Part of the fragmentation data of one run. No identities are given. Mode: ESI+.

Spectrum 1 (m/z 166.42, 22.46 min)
> 30 %: m/z 119.78 133.43 134.56 148.72 152.31
5–30 %: m/z 73.57 103.75 104.73 138.95 166.67
≤ 5 %: m/z 137.49

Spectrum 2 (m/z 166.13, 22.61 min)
> 30 %: m/z 119.96 120.92 134.57
5–30 %: m/z 133.45 137.99 148.67 151.57 152.50
≤ 5 %: m/z 147.41

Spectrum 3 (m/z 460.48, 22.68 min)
> 30 %: m/z 235.50 252.24 265.34 278.17 347.73 363.56 365.19 366.45 378.46 379.55 380.54 386.31
5–30 %: m/z 431.61 460.85

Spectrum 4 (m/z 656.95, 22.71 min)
> 30 %: m/z 264.71 505.83 506.68 596.50 623.62 656.61
5–30 %: m/z 282.04 474.67 480.39 588.66 628.56 634.51 638.85 651.27

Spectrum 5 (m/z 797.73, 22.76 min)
> 30 %: m/z 505.81 610.93 679.80 720.45 761.22 786.40 795.66 798.06
5–30 %: m/z 663.38 668.01 744.75

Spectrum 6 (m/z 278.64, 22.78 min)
> 30 %: m/z 204.45
5–30 %: m/z 148.81 166.45 240.91 246.51 260.78
≤ 5 %: m/z 162.63 250.34 262.74 264.24

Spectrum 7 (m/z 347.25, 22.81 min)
> 30 %: m/z 266.23 328.90
5–30 %: m/z 128.26 252.12 300.35 308.90 324.58 329.99 332.24
≤ 5 %: m/z 253.49 333.16

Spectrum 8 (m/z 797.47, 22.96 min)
> 30 %: m/z 652.57 676.82 720.45 760.73 770.36
5–30 %: m/z 453.17 727.19 733.34 734.72 736.72 759.29 769.17 776.47 779.07

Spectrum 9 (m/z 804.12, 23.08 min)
> 30 %: m/z 412.97
5–30 %: m/z 419.16 444.76 755.78 766.10 775.17 804.13
≤ 5 %: m/z 665.06 688.71 757.60 783.16

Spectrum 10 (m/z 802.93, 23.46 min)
> 30 %: m/z 406.63 687.50 726.70 756.23 767.30 785.46 796.32 803.17
5–30 %: m/z 308.53 547.15 698.43 717.28 763.91 788.64

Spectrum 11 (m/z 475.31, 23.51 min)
> 30 %: m/z 334.53 348.45 351.70 352.46 366.43 380.41 394.08
5–30 %: m/z 345.88 353.34 362.62 378.32 379.39 381.51 425.63

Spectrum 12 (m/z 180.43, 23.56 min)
> 30 %: m/z 162.72 180.35
5–30 %: m/z 72.54 106.48 107.33 122.63 152.36 172.84
≤ 5 %: m/z 124.53 148.52

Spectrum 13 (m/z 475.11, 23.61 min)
> 30 %: m/z 352.11 366.05 380.41 394.42
5–30 %: m/z 333.93 334.53 348.64 349.88 362.70 365.17 366.70 370.50 379.31 474.86

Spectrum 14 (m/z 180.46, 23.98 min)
> 30 %: m/z 122.65 162.82
5–30 %: m/z 84.69 105.78 106.53 116.51 148.81 151.93 152.91 161.84 166.50
≤ 5 %: m/z 133.48

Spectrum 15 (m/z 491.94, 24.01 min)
> 30 %: m/z 266.49 378.40 379.24 410.54 411.67 432.64 446.69 466.59
5–30 %: m/z 280.37 373.69 379.91 387.55 461.32 491.89

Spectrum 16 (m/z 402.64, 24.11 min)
> 30 %: m/z 328.62
5–30 %: m/z 156.40 212.44 272.51 360.66
≤ 5 %: m/z 216.45 258.88 268.44 289.98 327.91 349.13 383.55

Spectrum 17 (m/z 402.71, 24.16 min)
> 30 %: m/z 328.58
5–30 %: m/z 268.53 272.52 327.82 360.75
≤ 5 %: m/z 138.49 212.48 216.45 327.11 370.15 386.49 390.04

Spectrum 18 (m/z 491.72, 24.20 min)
> 30 %: m/z 266.67 378.75 397.10 410.14
5–30 %: m/z 218.48 331.02 345.47 368.25 379.95 411.38 418.90 442.79 454.81 473.80

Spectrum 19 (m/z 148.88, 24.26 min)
> 30 %: m/z 116.62 134.49
5–30 %: m/z 116.01 133.72 148.49
≤ 5 %: m/z 84.42 101.98 129.81 131.04 132.72

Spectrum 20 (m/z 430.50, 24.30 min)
> 30 %: m/z 380.35 385.03 401.85 416.28 430.89
5–30 %: m/z 188.35 274.98 311.10 351.05 372.03 385.70 398.58 402.64 422.65

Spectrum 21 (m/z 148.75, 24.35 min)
> 30 %: m/z 116.54 134.49
5–30 %: m/z 115.40 129.69 148.82
≤ 5 %: m/z 104.76 130.86

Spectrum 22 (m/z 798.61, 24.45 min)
> 30 %: m/z 605.20 729.61 749.89 761.05 763.38 766.25 779.98 784.76 786.17 787.71 798.45
5–30 %: m/z 292.54 581.12 714.16

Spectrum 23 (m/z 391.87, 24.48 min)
> 30 %: m/z 148.87 166.64 278.64
5–30 %: m/z 260.29
≤ 5 %: m/z 112.58 162.85 180.68 261.40 277.66 279.69

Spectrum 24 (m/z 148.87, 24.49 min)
> 30 %: m/z 116.59 134.43
5–30 %: m/z 129.66 148.67
≤ 5 %: m/z 84.59 101.73 104.74 115.78 133.52

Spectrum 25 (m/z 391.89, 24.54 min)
> 30 %: m/z 148.91 166.65 278.67
5–30 %: m/z 180.62 259.82 260.50
≤ 5 %: m/z 112.62 149.72 162.79 258.43 277.62

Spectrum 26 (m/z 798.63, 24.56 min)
> 30 %: m/z 798.83
5–30 %: m/z 653.34 715.22 762.09
≤ 5 %: m/z 764.32

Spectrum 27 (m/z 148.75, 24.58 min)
> 30 %: m/z 116.55
5–30 %: m/z 105.67 115.86 129.71 133.20 134.34 148.51
≤ 5 %: m/z 130.50 140.46

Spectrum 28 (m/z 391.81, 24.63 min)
> 30 %: m/z 148.89 166.65 260.34 278.64
≤ 5 %: m/z 112.18 180.66 259.32

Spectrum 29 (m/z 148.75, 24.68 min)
> 30 %: m/z 116.54
5–30 %: m/z 129.76 134.60 148.73
≤ 5 %: m/z 101.85 115.13 132.81 133.69

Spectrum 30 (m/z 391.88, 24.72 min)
> 30 %: m/z 148.93 166.59 278.61
5–30 %: m/z 112.50 260.39
≤ 5 %: m/z 180.61 259.01 279.54

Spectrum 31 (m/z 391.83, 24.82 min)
> 30 %: m/z 148.88 166.66 278.63
5–30 %: m/z 162.87 259.87 260.51
≤ 5 %: m/z 112.64 180.72

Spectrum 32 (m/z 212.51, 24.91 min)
> 30 %: m/z 149.76 179.96 184.75 194.70 212.87
5–30 %: m/z 82.71 128.90 137.38 142.54 144.54 200.50

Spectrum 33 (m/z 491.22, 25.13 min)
> 30 %: m/z 378.68 410.20
5–30 %: m/z 266.59 278.46 283.81 298.42 348.74 366.46 376.24 424.80 435.25 445.11 447.46 455.98

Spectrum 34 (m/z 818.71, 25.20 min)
> 30 %: m/z 427.96 458.26 666.75 695.11 704.81 719.96 738.64 771.66 772.78 786.62 791.15 800.02
5–30 %: m/z 535.76 763.98

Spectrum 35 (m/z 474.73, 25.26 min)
> 30 %: m/z 334.47 352.24 366.28 380.02 394.31
5–30 %: m/z 348.49 351.18 362.72 364.84 365.52 377.76 378.76 380.62 474.99

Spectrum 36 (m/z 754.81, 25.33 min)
> 30 %: m/z 652.09 674.50 732.26
5–30 %: m/z 468.25 547.81 561.99 591.36 614.31 618.20 623.99 642.90 723.04 724.40 755.01

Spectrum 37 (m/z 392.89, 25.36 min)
> 30 %: m/z 148.88 149.86 166.72 167.65 261.51 278.67 279.75
5–30 %: m/z 112.46 162.96 259.61 260.52 280.77 392.85
≤ 5 %: m/z 181.57

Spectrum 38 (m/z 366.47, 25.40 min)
> 30 %: m/z 321.42 366.07
5–30 %: m/z 231.69 254.74 309.46 310.31 326.07 334.01 348.05 348.92
≤ 5 %: m/z 334.61

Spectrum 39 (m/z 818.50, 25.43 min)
> 30 %: m/z 506.95 656.73 771.96 788.56
5–30 %: m/z 537.91 538.90 539.98 679.05 712.77 762.45 800.79 801.41 813.26 818.47

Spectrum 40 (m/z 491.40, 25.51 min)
> 30 %: m/z 266.73 378.67 410.38
5–30 %: m/z 222.57 287.85 298.30 379.74 392.53 400.74 409.21 417.81 430.50 468.96 480.01

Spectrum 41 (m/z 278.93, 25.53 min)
> 30 %: m/z 148.98 166.69 204.52
5–30 %: m/z 147.54 180.55 219.89 232.89 249.98 260.30 261.80 264.46 270.17 278.57
≤ 5 %: m/z 246.55

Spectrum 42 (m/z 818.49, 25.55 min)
> 30 %: m/z 475.19 565.48 654.12 656.17 736.39 772.17 785.72 789.39 818.12
5–30 %: m/z 514.70 651.69 682.27 784.40 801.66

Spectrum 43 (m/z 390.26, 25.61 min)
> 30 %: m/z 148.94 278.69
5–30 %: m/z 165.17 166.64 200.36 237.02 260.40 287.75 336.82 359.58 360.81 361.60 370.12 383.97

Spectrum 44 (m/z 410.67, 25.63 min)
> 30 %: m/z 196.34 251.25 290.76 299.29 353.88 364.57 369.37 371.46 373.91 389.80 392.84 393.94 402.57 410.90

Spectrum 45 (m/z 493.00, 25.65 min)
> 30 %: m/z 268.76 284.52 305.70 378.74 379.79 380.98 411.14 412.35 492.97
5–30 %: m/z 351.57 352.25 387.93 397.53 417.79

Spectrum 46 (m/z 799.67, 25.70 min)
> 30 %: m/z 471.04 513.93 599.51 678.08 682.62 686.02 697.37 703.02 719.68 764.09
5–30 %: m/z 672.14 730.99 742.05 754.03

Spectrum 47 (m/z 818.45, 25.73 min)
> 30 %: m/z 511.48 526.57 560.55 620.62 622.19 777.20 803.25 807.02 818.69
5–30 %: m/z 506.05 514.98 546.19 787.09 789.82

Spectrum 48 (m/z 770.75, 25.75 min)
> 30 %: m/z 546.67 684.03 689.24
5–30 %: m/z 365.97 470.75 657.21 664.11 678.83 735.06 741.10 750.11 756.74 770.48
≤ 5 %: m/z 658.93

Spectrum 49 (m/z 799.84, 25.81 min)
> 30 %: m/z 397.09 566.24 786.53 789.37
5–30 %: m/z 376.00 426.00 500.81 652.79 709.10 737.06 755.12 770.77 775.37 780.93

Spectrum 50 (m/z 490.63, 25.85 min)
> 30 %: m/z 266.55 350.45 364.27 378.70 409.39 433.41 490.90
5–30 %: m/z 279.72 348.44 361.77 410.42 420.29 423.59 440.92

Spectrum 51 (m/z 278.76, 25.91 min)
> 30 %: m/z 166.61 204.45
5–30 %: m/z 148.79 166.00 234.79 250.79 279.02
≤ 5 %: m/z 162.67 188.74 209.10 222.74 250.10 264.36

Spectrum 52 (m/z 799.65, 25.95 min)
> 30 %: m/z 439.00 641.89 747.05 768.26
5–30 %: m/z 362.81 569.55 604.34 682.45 730.40 734.16 753.71 776.39 795.48 798.09

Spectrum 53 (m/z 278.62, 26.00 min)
> 30 %: m/z 148.86 166.57 204.47 260.79 263.24
5–30 %: m/z 171.68 220.73 232.15 235.99 237.18 241.77 257.79 259.60
≤ 5 %: m/z 266.43

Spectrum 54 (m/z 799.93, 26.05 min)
> 30 %: m/z 726.03 745.15 799.94
5–30 %: m/z 384.49 539.04 569.54 621.20 686.87 739.59 764.06 771.01 777.75 784.58 791.51

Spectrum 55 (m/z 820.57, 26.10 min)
> 30 %: m/z 553.51 593.31 634.97 638.98 734.83 773.10 784.36 805.38 820.22
5–30 %: m/z 471.14 773.93 789.05 793.73 801.70

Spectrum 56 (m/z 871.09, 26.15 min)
> 30 %: m/z 337.25 497.92 539.23 556.09 577.71 675.36 756.92 814.17 824.95 841.42 853.14
5–30 %: m/z 479.85 754.57 865.19

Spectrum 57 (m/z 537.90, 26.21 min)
> 30 %: m/z 520.10 538.23
5–30 %: m/z 502.13 519.37 528.94 532.75 533.61 535.09
≤ 5 %: m/z 396.03 420.19 474.49 480.18 504.74 520.91

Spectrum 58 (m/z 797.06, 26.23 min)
> 30 %: m/z 538.55 743.77 750.03
5–30 %: m/z 764.44 784.42 797.23

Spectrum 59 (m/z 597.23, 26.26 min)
> 30 %: m/z 578.96 597.22
5–30 %: m/z 186.32 249.48 302.96 361.32 386.46 493.06 498.44 541.15 544.15 564.89 569.91 579.97

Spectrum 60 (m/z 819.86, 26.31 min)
> 30 %: m/z 509.32 538.07 640.64 717.39 732.40 740.00 772.79 774.91 805.64
5–30 %: m/z 400.93 493.11 623.73 745.63 803.16

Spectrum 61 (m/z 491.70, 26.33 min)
> 30 %: m/z 378.73 411.48
5–30 %: m/z 266.76 267.79 298.06 350.52 365.53 380.31 382.19 397.14 408.60 409.96 415.75 445.06

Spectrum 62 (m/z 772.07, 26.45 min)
> 30 %: m/z 527.64 568.98 583.77 700.06 753.36 772.17
5–30 %: m/z 385.24 465.66 690.16 703.63 724.64 743.40 756.54 757.46

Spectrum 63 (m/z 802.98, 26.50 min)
> 30 %: m/z 421.15 476.50 538.17 602.30 657.08 698.04 724.55 762.20 766.92 796.18
5–30 %: m/z 756.92 781.98

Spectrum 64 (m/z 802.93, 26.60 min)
> 30 %: m/z 542.67 572.08 616.35 743.77 761.50 797.28
5–30 %: m/z 646.45 652.52 734.68

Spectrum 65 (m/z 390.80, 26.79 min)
> 30 %: m/z 148.89 166.65 278.63
5–30 %: m/z 112.55 259.97 260.57
≤ 5 %: m/z 162.94 165.84 180.57

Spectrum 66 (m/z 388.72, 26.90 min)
> 30 %: m/z 128.74 166.71 275.73 278.55 291.20 331.25 371.12
5–30 %: m/z 149.03 239.59 258.60 266.70 276.92 371.92 378.21

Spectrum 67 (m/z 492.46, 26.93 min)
> 30 %: m/z 268.60 286.47 361.34 378.70 379.69 380.59 398.24 411.35 412.53 417.42 443.19 476.62
5–30 %: m/z 392.47 397.29

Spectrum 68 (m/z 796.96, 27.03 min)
> 30 %: m/z 466.67 645.98 671.29 702.09 773.63 797.20
5–30 %: m/z 334.45 578.87 622.70 632.88 703.56 751.29 765.13 766.51

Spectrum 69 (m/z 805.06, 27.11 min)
> 30 %: m/z 412.99 413.97
5–30 %: m/z 358.42 681.09 732.53 804.83
≤ 5 %: m/z 430.84 671.26 699.68 735.90 766.66 767.81

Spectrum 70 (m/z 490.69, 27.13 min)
> 30 %: m/z 266.68 378.69
5–30 %: m/z 202.39 298.25 334.62 343.91 350.26 351.94 410.25 412.47 418.25 433.89 444.78 490.97

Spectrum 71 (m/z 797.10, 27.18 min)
> 30 %: m/z 543.22 797.22
5–30 %: m/z 323.28 484.05 583.11 623.25 670.55 695.83 712.69 761.44 767.09 779.26
≤ 5 %: m/z 604.87 795.46

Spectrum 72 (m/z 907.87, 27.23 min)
> 30 %: m/z 354.68 355.82 358.50 428.77 429.78 430.84
5–30 %: m/z 284.46 298.61 359.55 360.46 372.52 385.90 460.38 712.02

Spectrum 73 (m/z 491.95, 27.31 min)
> 30 %: m/z 266.59 378.72 410.42 411.53 417.29
5–30 %: m/z 267.71 298.49 334.27 354.44 366.29 379.72 396.89 404.57 490.36

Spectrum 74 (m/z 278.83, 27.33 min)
> 30 %: m/z 148.91 166.63 204.40
5–30 %: m/z 112.35 198.79 223.10 232.64 250.80 260.65 264.00 276.73 279.03

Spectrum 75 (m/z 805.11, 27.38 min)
> 30 %: m/z 413.05 413.96
5–30 %: m/z 420.82 489.21 621.44 634.14 773.05 805.12
≤ 5 %: m/z 491.54 608.79 657.76 758.55 778.61 800.56

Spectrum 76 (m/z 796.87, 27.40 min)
> 30 %: m/z 702.56 797.26
5–30 %: m/z 437.07 459.82 499.94 530.88 548.55 608.96 614.25 641.20 669.30 680.55 748.23 786.56

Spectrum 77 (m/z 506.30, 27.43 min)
> 30 %: m/z 239.12 290.77 348.40 394.38 409.87 420.00 428.71 448.95 459.19 460.65 474.41 486.73 487.61 492.81

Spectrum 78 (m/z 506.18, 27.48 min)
> 30 %: m/z 197.57 317.57 335.68 359.73 376.50 390.57 393.68 394.93 417.89 422.97 433.60 447.40 469.01 501.57

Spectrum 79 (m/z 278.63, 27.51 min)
> 30 %: m/z 148.72 166.37 204.18 260.70
5–30 %: m/z 150.75 164.09 200.88 245.41 250.75 251.99 259.76 274.72
≤ 5 %: m/z 202.29 204.87

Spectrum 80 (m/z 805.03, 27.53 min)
> 30 %: m/z 412.98 413.99
≤ 5 %: m/z 300.58 301.22 549.08 591.08 608.86 662.92 688.31 736.49 758.51 773.32 782.97 805.31

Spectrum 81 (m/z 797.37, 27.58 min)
> 30 %: m/z 601.80 632.39 633.44 706.16 760.98 797.64
5–30 %: m/z 413.19 547.27 605.36 666.49 715.74 767.40 780.32 782.88

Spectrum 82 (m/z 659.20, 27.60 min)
> 30 %: m/z 546.93 558.90 659.16
5–30 %: m/z 426.51 448.44 476.37 506.50 511.90 546.09 564.10 624.82 626.62 641.08
≤ 5 %: m/z 633.57

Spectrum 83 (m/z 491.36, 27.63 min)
> 30 %: m/z 266.68 378.66
5–30 %: m/z 298.33 307.11 310.92 314.02 334.59 348.53 366.11 379.51 397.31 409.57 410.27 465.32

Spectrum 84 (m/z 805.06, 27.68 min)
> 30 %: m/z 413.05 414.02
5–30 %: m/z 590.97 805.22
≤ 5 %: m/z 308.03 475.07 495.87 539.76 607.67 690.31 725.01 786.05

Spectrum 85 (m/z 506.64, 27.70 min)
> 30 %: m/z 488.03 489.09
5–30 %: m/z 367.44 393.94 418.27 450.23 483.31 496.33
≤ 5 %: m/z 310.58 376.52 425.06 460.39 492.51 506.99

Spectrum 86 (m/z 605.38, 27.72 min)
> 30 %: m/z 425.52 493.01 549.13 595.01
5–30 %: m/z 313.61 369.25 369.91 409.76 410.91 418.39 436.67 482.84 581.92 605.16

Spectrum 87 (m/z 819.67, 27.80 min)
> 30 %: m/z 266.75 639.05 705.18 712.12 753.98 801.94 819.37
5–30 %: m/z 522.00 553.42 618.05 682.55 741.19 747.85 796.35

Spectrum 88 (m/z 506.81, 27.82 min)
> 30 %: m/z 488.11 489.13
5–30 %: m/z 507.17
≤ 5 %: m/z 400.07 442.44 449.87 456.76 468.66 474.84 490.64

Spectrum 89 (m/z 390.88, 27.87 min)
> 30 %: m/z 148.89 166.65 278.62
5–30 %: m/z 180.75 260.53
≤ 5 %: m/z 112.47 163.05 259.73

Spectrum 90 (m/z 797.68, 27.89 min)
> 30 %: m/z 499.01 593.46 649.85 676.37 705.43 707.61 732.31 760.96 770.15 779.36 797.41
5–30 %: m/z 765.22 785.99 787.11

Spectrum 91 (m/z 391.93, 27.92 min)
> 30 %: m/z 148.89 166.67 260.29 278.63
≤ 5 %: m/z 112.55 149.97 162.77 180.55 279.61

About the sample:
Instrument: LCQ Advantage
Preparation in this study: Culture extracts fractionated into seven fractions (A-G), each run in triplicate; LC-MS/MS on an LCQ Advantage ion trap.
Treatment: taurolithocholic acid (TLCA)
Run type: medium control
Data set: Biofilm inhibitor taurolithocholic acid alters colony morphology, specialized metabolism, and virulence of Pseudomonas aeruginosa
